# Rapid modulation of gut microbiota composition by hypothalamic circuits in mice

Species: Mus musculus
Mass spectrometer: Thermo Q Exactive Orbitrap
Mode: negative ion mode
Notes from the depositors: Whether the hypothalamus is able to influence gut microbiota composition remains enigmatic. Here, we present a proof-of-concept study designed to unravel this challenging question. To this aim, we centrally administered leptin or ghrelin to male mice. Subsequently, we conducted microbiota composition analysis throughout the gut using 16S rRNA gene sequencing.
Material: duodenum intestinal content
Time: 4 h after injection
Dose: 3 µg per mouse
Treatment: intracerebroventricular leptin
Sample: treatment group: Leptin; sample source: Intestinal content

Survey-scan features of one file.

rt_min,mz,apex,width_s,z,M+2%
21.28,147.9713,3.6e4,45,-,-
21.28,214.9540,3.6e4,103,-,-
21.28,453.3034,2.1e4,38,-,-
21.33,90.9813,3.7e5,29,-,-
21.33,126.0210,4.3e4,77,-,-
21.33,169.0881,3.1e4,29,-,-
21.38,115.0413,8.7e4,374,-,-
21.38,343.8939,4.8e4,119,-,-
21.38,260.9157,2.9e4,51,-,-
21.38,61.9899,2.8e4,45,-,-
21.38,185.0129,2.6e4,19,-,-
21.44,182.9976,1.0e5,106,-,-
21.49,125.0368,4.0e4,87,-,-
21.49,129.0318,3.3e4,38,-,-
21.49,226.9095,3.1e4,35,-,-
21.49,173.9663,2.6e4,22,-,-
21.49,195.8559,2.4e4,16,-,-
21.54,146.0293,4.0e4,77,-,-
21.54,282.9406,2.4e4,35,-,-
21.60,90.9861,7.8e4,80,-,-
21.60,88.0045,5.2e4,592,-,-
21.60,237.9504,4.6e4,184,-,-
21.60,235.9264,4.2e4,93,-,-
21.60,403.3068,3.6e4,22,-,-
21.65,126.9062,4.9e4,145,-,-
21.65,286.9507,3.6e4,51,-,-
21.65,143.0362,3.5e4,32,-,-
21.65,217.9922,2.5e4,22,-,-
21.70,91.0275,3.8e5,61,-,-
21.70,88.9886,3.9e4,100,-,-
21.76,90.9851,4.8e4,51,-,-
21.76,185.8460,3.0e4,35,-,-
21.76,186.8649,3.0e4,64,-,-
21.76,194.1043,2.4e4,48,-,-
21.81,90.9807,3.8e5,22,-,-
21.81,143.0725,3.7e4,35,-,-
21.81,148.9812,3.3e4,48,-,-
21.81,315.8336,2.8e4,29,-,-
21.86,91.0114,1.4e5,58,-,-
21.92,90.9938,1.8e5,22,-,-
